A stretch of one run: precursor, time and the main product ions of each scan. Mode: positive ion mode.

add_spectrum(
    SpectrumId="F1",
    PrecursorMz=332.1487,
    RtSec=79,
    mass=[69.939, 96.089, 99.012, 101.058, 105.035, 106.041, 106.140, 124.938, 149.060, 150.060, 152.002, 163.144, 164.929, 190.069, 220.066, 240.855, 256.053],
    rel=[111, 84, 87, 100, 415, 105, 35, 49, 999, 78, 93, 68, 83, 84, 66, 99, 89]
)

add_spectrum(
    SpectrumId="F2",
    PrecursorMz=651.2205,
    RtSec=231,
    mass=[164.939, 190.857, 220.060, 232.947, 257.136, 265.157, 267.096, 297.988, 303.126, 322.974, 337.106, 338.112, 339.128, 341.174, 342.019, 345.029, 355.018, 357.092, 362.760, 365.130, 366.130, 371.068, 378.097, 412.226, 423.170, 439.160, 443.997, 455.166, 475.858, 487.888, 506.248, 511.989, 534.312, 550.907, 552.704, 593.034],
    rel=[119, 96, 123, 108, 100, 121, 91, 119, 113, 147, 999, 132, 98, 117, 102, 91, 123, 89, 94, 91, 130, 87, 123, 91, 85, 106, 108, 94, 94, 108, 98, 153, 83, 91, 94, 91]
)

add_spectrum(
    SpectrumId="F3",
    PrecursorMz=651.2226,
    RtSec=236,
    mass=[133.088, 168.060, 183.116, 199.044, 201.119, 273.061, 283.168, 302.023, 331.832, 334.772, 337.107, 338.111, 340.906, 355.824, 374.965, 389.021, 395.861, 420.248, 430.856, 436.776, 445.275, 445.892, 458.846, 459.123, 481.259, 482.324, 525.317, 528.693, 543.944, 547.990, 555.990, 578.194, 591.868, 626.527, 636.703, 648.732],
    rel=[169, 119, 132, 136, 81, 97, 83, 105, 119, 81, 999, 292, 86, 81, 136, 88, 83, 101, 110, 86, 108, 94, 83, 121, 154, 92, 138, 108, 86, 92, 108, 97, 110, 97, 116, 103]
)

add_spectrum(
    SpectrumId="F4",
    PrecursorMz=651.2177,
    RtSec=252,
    mass=[141.075, 169.054, 182.127, 226.111, 232.159, 235.101, 252.090, 271.117, 276.947, 332.833, 337.049, 337.105, 337.144, 338.112, 338.165, 348.765, 371.042, 378.132, 394.944, 396.704, 408.012, 423.101, 426.842, 460.112, 462.913, 469.510, 470.165, 494.842, 500.193, 506.866, 516.782, 523.037, 575.273, 601.185, 607.288, 616.345],
    rel=[125, 117, 98, 90, 115, 121, 109, 82, 102, 119, 80, 999, 117, 358, 127, 115, 90, 96, 94, 102, 82, 82, 82, 88, 113, 135, 147, 94, 86, 88, 88, 100, 90, 96, 90, 88]
)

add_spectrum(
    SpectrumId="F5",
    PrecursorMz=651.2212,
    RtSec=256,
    mass=[177.119, 185.125, 193.085, 209.113, 229.128, 232.856, 245.867, 246.834, 253.091, 270.861, 289.904, 302.127, 321.126, 321.165, 323.170, 331.036, 334.281, 335.292, 337.027, 337.104, 337.150, 337.183, 339.107, 341.116, 341.211, 363.071, 379.169, 384.935, 387.940, 391.880, 414.109, 423.122, 462.896, 515.143, 526.894, 614.072],
    rel=[91, 104, 85, 98, 107, 104, 89, 128, 91, 118, 94, 144, 133, 111, 111, 96, 94, 107, 98, 999, 152, 146, 120, 137, 91, 85, 85, 89, 107, 128, 146, 96, 133, 89, 85, 109]
)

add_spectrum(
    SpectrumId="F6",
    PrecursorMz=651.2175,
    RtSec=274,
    mass=[102.054, 109.106, 161.096, 163.114, 210.094, 225.138, 234.153, 241.069, 257.015, 257.155, 321.133, 325.225, 337.005, 337.106, 338.108, 339.109, 339.169, 340.143, 340.191, 347.230, 400.852, 407.040, 408.871, 451.172, 458.182, 464.853, 473.892, 479.874, 480.688, 486.072, 502.927, 508.313, 525.021, 532.013, 545.499, 619.047],
    rel=[105, 105, 87, 111, 100, 125, 77, 114, 109, 82, 77, 98, 114, 999, 93, 130, 78, 103, 82, 96, 80, 91, 136, 80, 95, 112, 96, 75, 95, 86, 84, 87, 93, 87, 103, 103]
)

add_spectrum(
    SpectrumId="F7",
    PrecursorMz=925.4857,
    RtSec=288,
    mass=[96.927, 201.105, 245.948, 247.146, 268.093, 298.221, 302.185, 314.181, 364.167, 408.252, 411.831, 427.268, 470.833, 496.253, 507.108, 535.039, 536.250, 565.971, 592.125, 613.126, 615.343, 647.306, 663.827, 699.304, 716.407, 719.424, 747.251, 798.426, 819.025, 867.485, 867.584, 920.881, 922.010, 922.116, 923.014, 925.481],
    rel=[98, 172, 73, 87, 105, 87, 87, 106, 92, 92, 98, 97, 91, 81, 75, 73, 78, 91, 95, 86, 122, 87, 83, 76, 78, 83, 81, 95, 76, 95, 78, 139, 999, 134, 563, 200]
)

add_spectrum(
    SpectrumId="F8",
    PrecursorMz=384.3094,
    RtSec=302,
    mass=[150.092, 150.933, 169.074, 173.963, 184.090, 199.066, 202.166, 203.108, 214.091, 215.186, 255.033, 261.071, 263.118, 265.189, 269.038, 276.944, 283.158, 284.879, 291.201, 297.106, 325.084, 351.964, 358.735, 359.432, 365.236, 384.312],
    rel=[105, 87, 97, 58, 95, 62, 68, 73, 67, 102, 93, 53, 77, 50, 102, 92, 57, 83, 58, 73, 78, 85, 85, 53, 57, 999]
)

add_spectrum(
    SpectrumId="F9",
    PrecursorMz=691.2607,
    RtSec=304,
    mass=[115.078, 136.079, 140.080, 191.041, 234.141, 248.081, 275.124, 292.853, 337.101, 373.224, 381.107, 444.194, 513.198, 514.196, 534.151, 538.695, 554.178, 555.201, 556.196, 559.624, 562.114, 573.221, 593.220, 600.223, 601.231, 632.258, 633.213, 659.235, 660.241, 661.248, 661.340, 673.254, 673.324, 674.244, 676.240, 691.262],
    rel=[46, 45, 55, 46, 46, 48, 50, 59, 68, 45, 41, 49, 81, 41, 43, 47, 46, 44, 41, 46, 45, 68, 46, 59, 94, 44, 60, 65, 137, 97, 59, 74, 48, 44, 52, 999]
)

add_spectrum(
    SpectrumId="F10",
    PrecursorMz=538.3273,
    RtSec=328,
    mass=[91.056, 91.071, 113.004, 117.072, 137.059, 148.112, 149.097, 149.118, 161.096, 175.114, 176.120, 176.152, 189.128, 199.002, 203.182, 217.160, 227.116, 235.981, 236.148, 251.036, 260.199, 261.205, 288.195, 300.081, 321.222, 337.118, 352.192, 372.943, 377.970, 383.176, 391.247, 396.985, 437.217, 505.257, 520.363, 522.379],
    rel=[146, 127, 166, 257, 118, 999, 141, 166, 141, 130, 134, 164, 139, 134, 136, 287, 134, 150, 270, 132, 245, 164, 240, 113, 125, 180, 148, 132, 148, 136, 116, 113, 134, 150, 176, 190]
)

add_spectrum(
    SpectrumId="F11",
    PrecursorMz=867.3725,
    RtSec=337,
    mass=[437.189, 438.196, 453.168, 454.174, 455.167],
    rel=[65, 45, 999, 344, 102]
)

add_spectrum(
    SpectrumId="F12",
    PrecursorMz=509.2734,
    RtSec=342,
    mass=[101.061, 121.041, 123.037, 130.071, 132.099, 149.095, 166.028, 172.888, 179.103, 195.042, 198.988, 204.064, 215.102, 235.124, 238.075, 239.146, 241.118, 264.125, 265.024, 300.898, 301.008, 310.917, 312.131, 313.238, 321.233, 324.920, 337.099, 342.961, 347.202, 352.842, 355.142, 366.884, 370.146, 377.108, 377.213, 509.274],
    rel=[142, 52, 52, 52, 90, 76, 83, 66, 56, 106, 56, 81, 63, 59, 64, 58, 47, 62, 63, 62, 58, 60, 50, 62, 48, 51, 59, 55, 64, 62, 60, 50, 62, 80, 80, 999]
)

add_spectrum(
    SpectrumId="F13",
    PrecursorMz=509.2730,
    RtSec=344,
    mass=[87.044, 97.064, 101.028, 151.109, 164.934, 175.999, 181.029, 185.046, 192.191, 194.086, 195.040, 208.179, 234.195, 236.944, 245.069, 258.029, 275.210, 293.210, 310.336, 331.007, 335.179, 335.226, 337.103, 337.165, 346.785, 347.215, 366.145, 369.210, 373.005, 379.002, 393.144, 403.926, 417.173, 429.256, 449.054, 509.270],
    rel=[80, 79, 115, 65, 71, 80, 65, 80, 92, 82, 97, 98, 71, 83, 98, 98, 83, 85, 70, 74, 74, 76, 83, 77, 67, 68, 73, 88, 80, 86, 76, 79, 76, 67, 74, 999]
)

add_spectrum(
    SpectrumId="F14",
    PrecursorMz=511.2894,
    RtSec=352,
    mass=[82.074, 122.106, 137.060, 147.119, 183.019, 204.772, 217.133, 227.020, 229.038, 242.871, 253.012, 255.001, 269.009, 274.317, 277.175, 281.248, 281.901, 289.055, 293.210, 310.210, 314.965, 326.218, 332.778, 335.045, 337.103, 337.249, 345.011, 351.871, 358.288, 361.875, 378.039, 389.174, 411.169, 465.804, 493.229, 511.286],
    rel=[148, 141, 134, 130, 114, 97, 127, 123, 127, 174, 88, 151, 160, 90, 109, 146, 137, 169, 151, 107, 121, 153, 104, 132, 127, 107, 100, 130, 144, 111, 132, 95, 130, 104, 130, 999]
)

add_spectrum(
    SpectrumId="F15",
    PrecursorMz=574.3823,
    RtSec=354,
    mass=[147.080, 197.083, 199.055, 205.087, 212.121, 214.126, 215.032, 217.098, 227.134, 244.873, 249.009, 252.923, 266.154, 293.043, 295.081, 296.822, 333.220, 337.108, 338.110, 340.818, 363.260, 369.164, 374.876, 397.238, 421.246, 439.822, 443.017, 471.022, 475.316, 478.246, 482.075, 490.922, 502.035, 556.360, 571.128, 574.383],
    rel=[84, 71, 61, 65, 61, 56, 102, 69, 62, 61, 79, 84, 65, 50, 57, 60, 58, 184, 52, 53, 75, 71, 69, 58, 67, 95, 61, 61, 71, 64, 61, 83, 67, 69, 57, 999]
)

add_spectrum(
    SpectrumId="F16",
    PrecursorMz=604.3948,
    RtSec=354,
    mass=[144.072, 146.062, 163.014, 179.998, 209.086, 211.152, 214.004, 214.985, 227.134, 242.140, 261.152, 295.160, 304.231, 304.814, 337.105, 355.389, 363.309, 380.819, 387.685, 401.154, 421.237, 423.048, 440.227, 442.181, 461.118, 470.552, 476.331, 483.136, 485.270, 488.222, 501.198, 508.263, 583.450, 586.385, 598.366, 604.394],
    rel=[29, 30, 29, 27, 30, 29, 32, 32, 43, 39, 36, 53, 33, 32, 64, 34, 27, 30, 36, 27, 36, 40, 27, 30, 27, 34, 29, 32, 35, 30, 30, 28, 27, 109, 35, 999]
)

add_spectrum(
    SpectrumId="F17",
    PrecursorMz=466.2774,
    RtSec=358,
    mass=[81.069, 100.972, 112.078, 130.089, 162.137, 176.078, 194.080, 195.095, 209.092, 220.072, 221.253, 223.880, 226.164, 238.106, 243.054, 251.161, 255.049, 269.127, 275.009, 315.113, 320.200, 328.239, 337.107, 359.029, 362.999, 372.870, 378.224, 381.192, 389.177, 391.156, 395.177, 403.059, 408.111, 438.169, 448.262, 466.277],
    rel=[40, 26, 32, 35, 25, 42, 95, 25, 27, 38, 33, 27, 26, 105, 41, 102, 27, 28, 29, 30, 35, 30, 57, 33, 31, 27, 111, 33, 37, 25, 41, 27, 48, 38, 56, 999]
)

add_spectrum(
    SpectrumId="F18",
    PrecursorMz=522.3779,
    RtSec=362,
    mass=[101.120, 107.952, 123.083, 144.106, 162.113, 185.098, 191.002, 195.004, 201.122, 225.105, 236.159, 237.162, 259.980, 260.099, 262.255, 289.911, 290.903, 291.032, 308.909, 314.126, 316.816, 321.240, 323.142, 325.063, 337.118, 344.051, 356.882, 357.160, 410.903, 420.125, 436.988, 441.124, 456.227, 518.745, 520.616, 522.382],
    rel=[129, 121, 151, 108, 106, 153, 88, 86, 168, 161, 90, 131, 94, 82, 121, 151, 121, 94, 108, 96, 86, 96, 90, 100, 88, 116, 90, 88, 82, 82, 84, 92, 82, 98, 114, 999]
)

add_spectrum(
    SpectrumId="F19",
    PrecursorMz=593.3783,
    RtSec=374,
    mass=[84.085, 106.073, 133.115, 142.099, 168.992, 175.035, 177.087, 182.117, 198.867, 213.043, 223.150, 231.184, 234.975, 251.162, 253.138, 266.115, 278.239, 293.187, 311.133, 312.170, 321.181, 323.188, 357.151, 361.225, 371.225, 378.226, 379.227, 381.277, 381.417, 397.944, 416.799, 417.030, 435.244, 482.328, 501.959, 593.376],
    rel=[41, 61, 46, 52, 46, 38, 50, 59, 42, 42, 47, 39, 53, 49, 42, 53, 38, 70, 43, 42, 51, 44, 42, 46, 38, 326, 87, 42, 42, 49, 43, 41, 49, 42, 48, 999]
)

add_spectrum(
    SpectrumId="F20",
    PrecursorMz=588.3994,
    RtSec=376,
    mass=[82.025, 181.106, 196.121, 226.150, 227.146, 249.128, 250.143, 257.190, 267.141, 274.248, 278.219, 279.172, 279.203, 280.172, 297.185, 301.868, 305.220, 312.251, 336.250, 338.108, 351.122, 357.152, 370.418, 379.084, 398.841, 404.982, 435.440, 436.677, 494.280, 521.061, 550.977, 558.308, 560.297, 564.336, 573.849, 588.399],
    rel=[12, 15, 12, 14, 13, 13, 13, 11, 15, 12, 12, 51, 12, 11, 12, 11, 12, 13, 11, 11, 12, 21, 12, 15, 13, 12, 12, 17, 14, 14, 13, 15, 12, 11, 12, 999]
)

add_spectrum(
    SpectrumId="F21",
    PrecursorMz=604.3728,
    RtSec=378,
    mass=[93.072, 126.054, 135.007, 154.011, 156.103, 157.093, 162.097, 173.136, 187.143, 192.067, 198.128, 199.993, 201.126, 203.114, 215.000, 221.141, 222.144, 223.156, 223.893, 238.185, 239.140, 240.131, 256.181, 288.927, 301.015, 306.872, 307.900, 323.238, 326.201, 331.243, 384.257, 408.257, 440.407, 550.322, 600.942, 604.370],
    rel=[86, 81, 96, 101, 84, 107, 99, 96, 111, 103, 97, 114, 120, 129, 84, 94, 77, 92, 122, 99, 101, 120, 99, 94, 94, 82, 81, 82, 131, 101, 112, 96, 88, 148, 135, 999]
)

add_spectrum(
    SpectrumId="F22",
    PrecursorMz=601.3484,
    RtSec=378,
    mass=[159.082, 183.121, 194.155, 195.156, 201.119, 212.174, 221.140, 222.152, 235.118, 237.110, 239.110, 247.175, 251.188, 252.990, 257.188, 258.176, 259.186, 284.166, 286.065, 290.155, 302.701, 311.072, 313.686, 337.162, 366.070, 379.254, 405.342, 406.247, 414.223, 431.240, 447.220, 480.292, 493.238, 514.325, 576.270, 599.410],
    rel=[592, 534, 524, 669, 553, 572, 466, 999, 456, 737, 524, 601, 524, 514, 601, 562, 446, 562, 504, 524, 504, 475, 679, 524, 572, 485, 543, 669, 446, 582, 514, 553, 437, 766, 534, 834]
)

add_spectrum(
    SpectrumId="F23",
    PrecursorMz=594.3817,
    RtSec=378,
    mass=[121.113, 165.105, 187.113, 192.139, 192.185, 209.164, 213.040, 217.133, 226.144, 226.175, 247.106, 251.052, 271.998, 280.169, 282.269, 293.163, 297.131, 310.676, 313.175, 329.184, 338.108, 371.142, 374.219, 378.221, 379.229, 380.033, 391.218, 459.225, 533.366, 550.194, 580.152, 589.405, 590.406, 591.404, 592.406, 594.382],
    rel=[106, 129, 95, 93, 108, 108, 137, 141, 162, 114, 96, 108, 108, 96, 100, 120, 106, 135, 129, 104, 98, 95, 95, 164, 108, 95, 118, 114, 98, 102, 98, 133, 330, 999, 336, 181]
)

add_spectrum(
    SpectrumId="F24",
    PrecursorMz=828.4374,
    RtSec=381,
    mass=[148.954, 182.060, 203.176, 244.096, 319.034, 324.970, 338.989, 345.250, 360.820, 380.989, 386.796, 416.296, 426.000, 462.237, 463.160, 466.130, 505.278, 514.325, 514.397, 515.326, 516.333, 526.323, 526.410, 542.290, 546.850, 588.387, 595.277, 622.076, 640.334, 710.210, 732.182, 733.054, 735.359, 791.285, 806.302, 808.855],
    rel=[113, 94, 120, 124, 83, 92, 102, 105, 98, 92, 88, 126, 117, 109, 107, 81, 92, 999, 87, 340, 117, 171, 111, 85, 111, 220, 88, 103, 96, 130, 98, 87, 94, 122, 90, 79]
)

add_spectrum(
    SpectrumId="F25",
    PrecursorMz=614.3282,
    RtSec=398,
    mass=[124.940, 131.073, 131.971, 134.104, 139.075, 140.148, 151.111, 156.098, 163.116, 171.177, 175.114, 177.151, 187.061, 189.136, 218.918, 227.199, 228.202, 254.174, 305.165, 328.895, 337.106, 338.110, 338.225, 371.164, 372.172, 416.994, 429.129, 432.215, 458.310, 459.025, 519.076, 556.371, 557.378, 558.379, 559.996, 611.341],
    rel=[112, 108, 127, 123, 106, 108, 116, 110, 133, 116, 108, 104, 152, 99, 104, 97, 110, 269, 116, 131, 362, 171, 110, 116, 116, 108, 142, 102, 114, 110, 106, 999, 201, 345, 114, 99]
)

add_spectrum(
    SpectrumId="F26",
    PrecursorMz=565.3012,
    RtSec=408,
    mass=[109.033, 111.045, 124.093, 149.024, 194.124, 205.156, 208.142, 212.979, 224.011, 227.203, 230.996, 244.127, 249.008, 259.926, 284.792, 289.143, 298.186, 301.304, 307.680, 312.145, 319.166, 320.253, 337.016, 337.108, 338.879, 339.288, 340.291, 348.182, 351.200, 381.300, 411.289, 431.309, 437.116, 467.334, 558.594, 565.302],
    rel=[38, 68, 60, 43, 45, 63, 45, 40, 51, 51, 118, 54, 140, 43, 60, 57, 45, 53, 45, 53, 44, 44, 51, 61, 46, 999, 280, 67, 41, 45, 55, 53, 49, 81, 44, 96]
)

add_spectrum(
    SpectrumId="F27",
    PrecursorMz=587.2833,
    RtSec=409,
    mass=[118.920, 120.098, 123.037, 145.109, 162.051, 179.074, 198.965, 203.049, 210.108, 234.144, 239.079, 239.122, 270.986, 273.951, 274.139, 283.261, 295.119, 297.188, 307.150, 331.180, 335.092, 339.029, 367.222, 371.026, 371.214, 372.168, 373.242, 411.745, 482.249, 484.088, 510.205, 528.172, 529.355, 584.448, 585.294, 587.283],
    rel=[76, 101, 82, 54, 59, 60, 104, 77, 91, 82, 76, 68, 77, 88, 70, 79, 59, 59, 65, 71, 59, 79, 116, 88, 62, 84, 67, 85, 94, 56, 57, 63, 118, 73, 62, 999]
)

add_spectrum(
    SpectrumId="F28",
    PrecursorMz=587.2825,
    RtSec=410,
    mass=[133.108, 154.065, 157.023, 159.022, 183.975, 200.136, 223.093, 229.206, 233.214, 257.164, 259.074, 270.987, 303.198, 310.227, 325.239, 329.216, 332.180, 339.256, 349.210, 356.315, 358.773, 370.184, 380.241, 407.108, 411.258, 436.215, 460.329, 466.143, 486.203, 503.421, 528.159, 529.365, 544.069, 550.406, 585.473, 587.284],
    rel=[102, 84, 68, 75, 84, 56, 80, 106, 57, 56, 77, 109, 54, 67, 67, 49, 57, 78, 50, 56, 63, 57, 61, 67, 50, 92, 67, 81, 70, 63, 89, 50, 56, 77, 70, 999]
)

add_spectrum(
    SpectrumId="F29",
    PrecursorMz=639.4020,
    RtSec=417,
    mass=[89.062, 118.041, 119.044, 120.892, 149.073, 178.097, 197.127, 261.150, 282.168, 311.165, 314.185, 326.183, 327.191, 337.107, 338.184, 351.188, 377.206, 394.251, 451.257, 467.293, 467.368, 468.294, 469.270, 485.301, 486.306, 547.339, 548.335, 553.330, 566.311, 581.357, 589.356, 603.374, 604.392, 621.388, 622.387, 639.402],
    rel=[16, 16, 19, 16, 16, 18, 17, 22, 17, 27, 16, 16, 16, 27, 22, 17, 19, 20, 18, 46, 17, 25, 29, 103, 89, 84, 25, 16, 17, 25, 18, 26, 28, 120, 69, 999]
)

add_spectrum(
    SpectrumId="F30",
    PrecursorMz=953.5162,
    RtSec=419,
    mass=[139.129, 156.090, 158.051, 210.982, 257.930, 273.738, 275.299, 299.857, 302.268, 321.104, 331.684, 333.239, 336.013, 337.056, 337.107, 337.165, 338.031, 338.109, 338.176, 339.213, 340.110, 368.198, 384.073, 407.911, 482.383, 571.399, 617.258, 639.401, 640.079, 640.406, 641.397, 656.222, 657.022, 772.190, 803.202, 842.931],
    rel=[48, 38, 32, 37, 44, 45, 54, 44, 33, 57, 33, 35, 35, 47, 999, 90, 38, 194, 32, 38, 41, 34, 38, 36, 87, 37, 34, 123, 37, 55, 74, 42, 48, 35, 57, 38]
)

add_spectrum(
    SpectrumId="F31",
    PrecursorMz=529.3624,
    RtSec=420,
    mass=[89.062, 111.054, 111.119, 135.116, 143.070, 148.075, 162.994, 177.111, 185.071, 192.139, 206.108, 220.096, 227.203, 234.114, 261.113, 262.136, 269.140, 277.116, 292.147, 293.108, 311.254, 340.833, 342.299, 374.273, 374.311, 385.184, 431.025, 444.157, 451.324, 467.329, 471.247, 497.332, 499.350, 501.353, 527.347, 529.361],
    rel=[129, 93, 103, 137, 122, 110, 127, 129, 110, 97, 118, 129, 141, 101, 95, 103, 97, 110, 112, 116, 93, 131, 112, 120, 129, 110, 131, 101, 112, 148, 99, 264, 300, 131, 146, 999]
)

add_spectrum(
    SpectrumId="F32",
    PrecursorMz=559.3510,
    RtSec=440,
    mass=[96.925, 97.068, 119.050, 137.101, 177.103, 213.072, 240.908, 249.216, 257.110, 271.162, 278.242, 283.268, 284.893, 295.232, 301.218, 308.863, 313.052, 313.101, 322.127, 350.921, 450.479, 460.384, 489.197, 516.122, 527.312, 528.321, 549.806, 552.260, 554.308, 554.884, 557.393, 559.348],
    rel=[132, 118, 105, 116, 132, 153, 78, 68, 140, 138, 114, 80, 97, 109, 99, 89, 118, 47, 72, 62, 80, 122, 72, 54, 101, 101, 76, 76, 54, 52, 111, 999]
)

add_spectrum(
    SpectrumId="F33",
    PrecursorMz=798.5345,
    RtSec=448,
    mass=[111.041, 128.074, 137.061, 143.145, 144.151, 152.083, 170.081, 190.020, 205.099, 209.103, 219.141, 232.099, 238.107, 241.121, 251.162, 253.213, 258.109, 259.112, 282.075, 305.254, 321.247, 323.197, 332.271, 338.108, 354.187, 358.145, 359.255, 393.247, 446.509, 481.398, 521.331, 534.983, 762.273, 766.543, 778.305, 798.534],
    rel=[52, 46, 57, 67, 67, 50, 49, 48, 45, 46, 62, 48, 48, 47, 55, 55, 45, 67, 64, 64, 45, 83, 49, 47, 52, 51, 48, 51, 45, 62, 55, 49, 56, 57, 46, 999]
)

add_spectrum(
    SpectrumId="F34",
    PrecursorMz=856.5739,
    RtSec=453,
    mass=[105.072, 123.081, 138.099, 143.147, 147.082, 185.095, 206.091, 207.092, 217.927, 238.105, 264.823, 272.864, 283.111, 284.179, 328.181, 337.122, 339.121, 386.183, 387.724, 388.946, 391.797, 395.240, 396.220, 411.092, 421.303, 460.956, 511.805, 513.141, 524.920, 709.125, 745.203, 809.546, 824.558, 825.545, 853.588, 856.575],
    rel=[45, 68, 55, 96, 74, 52, 52, 51, 52, 48, 56, 57, 52, 67, 76, 45, 51, 65, 49, 46, 49, 57, 57, 56, 50, 48, 49, 45, 48, 50, 52, 48, 56, 58, 53, 999]
)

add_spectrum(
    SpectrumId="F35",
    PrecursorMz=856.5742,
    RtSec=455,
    mass=[68.020, 123.116, 137.096, 168.040, 176.070, 195.176, 206.076, 239.119, 246.122, 264.125, 270.969, 283.064, 306.252, 323.166, 338.106, 387.200, 401.170, 403.063, 424.689, 439.008, 446.144, 454.178, 513.862, 514.114, 530.986, 544.199, 572.373, 675.446, 698.237, 706.270, 708.713, 721.486, 761.143, 838.578, 846.639, 856.576],
    rel=[86, 58, 78, 47, 68, 48, 50, 48, 54, 64, 49, 63, 51, 55, 58, 55, 49, 64, 68, 54, 48, 58, 58, 49, 54, 71, 76, 51, 53, 53, 57, 51, 77, 52, 50, 999]
)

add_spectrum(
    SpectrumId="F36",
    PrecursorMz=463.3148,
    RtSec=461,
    mass=[69.896, 86.100, 109.100, 116.994, 121.043, 131.094, 137.031, 152.063, 162.047, 164.926, 186.982, 207.112, 208.118, 213.197, 225.127, 226.124, 237.183, 239.033, 241.207, 243.051, 244.143, 254.022, 256.811, 260.099, 279.211, 297.185, 298.067, 299.070, 309.248, 331.221, 349.211, 361.308, 395.181, 403.068, 460.304, 463.317],
    rel=[106, 190, 199, 134, 150, 138, 120, 120, 110, 134, 103, 361, 122, 110, 143, 141, 181, 91, 138, 101, 143, 96, 206, 134, 108, 115, 134, 110, 98, 98, 98, 164, 96, 115, 145, 999]
)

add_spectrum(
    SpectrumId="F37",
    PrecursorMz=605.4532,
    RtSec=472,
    mass=[141.091, 151.079, 191.860, 199.086, 207.125, 217.142, 230.140, 241.007, 283.141, 324.193, 325.213, 326.219, 327.223, 333.318, 335.845, 339.220, 353.185, 382.096, 445.248, 473.195, 475.086, 500.218, 501.221, 502.228, 507.358, 522.237, 522.923, 528.245, 534.215, 545.215, 546.222, 547.236, 547.301, 548.242, 603.394, 603.433],
    rel=[88, 88, 106, 86, 90, 95, 88, 130, 121, 97, 999, 196, 86, 88, 86, 104, 88, 113, 90, 221, 113, 254, 113, 103, 86, 113, 113, 94, 115, 466, 110, 218, 90, 176, 88, 99]
)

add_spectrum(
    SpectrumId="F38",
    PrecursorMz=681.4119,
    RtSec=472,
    mass=[119.089, 135.079, 146.100, 147.121, 158.070, 171.124, 191.109, 193.107, 205.096, 215.099, 237.143, 251.172, 252.180, 259.131, 263.170, 337.176, 357.224, 365.136, 446.303, 447.249, 449.285, 450.283, 467.296, 509.298, 526.529, 527.312, 528.328, 589.343, 590.370, 603.388, 604.376, 621.391, 622.384, 623.394, 663.408, 681.413],
    rel=[44, 42, 48, 45, 41, 48, 52, 44, 48, 63, 54, 41, 46, 55, 43, 58, 64, 48, 46, 44, 58, 57, 86, 92, 48, 152, 44, 65, 42, 71, 93, 145, 49, 48, 72, 999]
)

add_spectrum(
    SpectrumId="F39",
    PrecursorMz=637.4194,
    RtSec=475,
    mass=[109.101, 137.057, 231.063, 231.133, 263.060, 295.168, 296.164, 313.210, 321.214, 325.169, 326.184, 337.114, 351.208, 353.177, 373.212, 375.229, 438.002, 473.238, 487.249, 494.032, 498.300, 509.213, 509.262, 528.350, 541.392, 545.366, 559.234, 560.653, 561.228, 578.242, 585.217, 587.246, 607.013, 619.412, 634.503, 637.423],
    rel=[41, 40, 41, 40, 48, 82, 38, 44, 43, 47, 54, 39, 43, 38, 45, 96, 38, 40, 36, 41, 37, 36, 44, 36, 40, 60, 98, 52, 38, 36, 45, 44, 42, 69, 42, 999]
)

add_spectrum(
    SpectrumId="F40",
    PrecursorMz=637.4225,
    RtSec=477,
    mass=[118.096, 123.081, 233.156, 247.134, 263.079, 274.155, 275.157, 285.161, 287.128, 291.059, 292.271, 311.206, 323.917, 347.029, 365.123, 411.234, 422.765, 426.842, 431.260, 448.044, 473.206, 487.173, 522.232, 531.239, 546.378, 558.256, 559.226, 560.241, 561.228, 571.242, 593.242, 606.397, 613.721, 619.263, 620.253, 637.419],
    rel=[78, 65, 52, 62, 55, 67, 65, 60, 62, 58, 75, 61, 53, 75, 56, 62, 67, 61, 63, 66, 73, 54, 64, 61, 75, 54, 68, 94, 58, 64, 58, 69, 56, 54, 89, 999]
)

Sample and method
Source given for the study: Porites
Instrument: maXis
Method: maXis QTOF
Title: Coral Interface Metabolomics
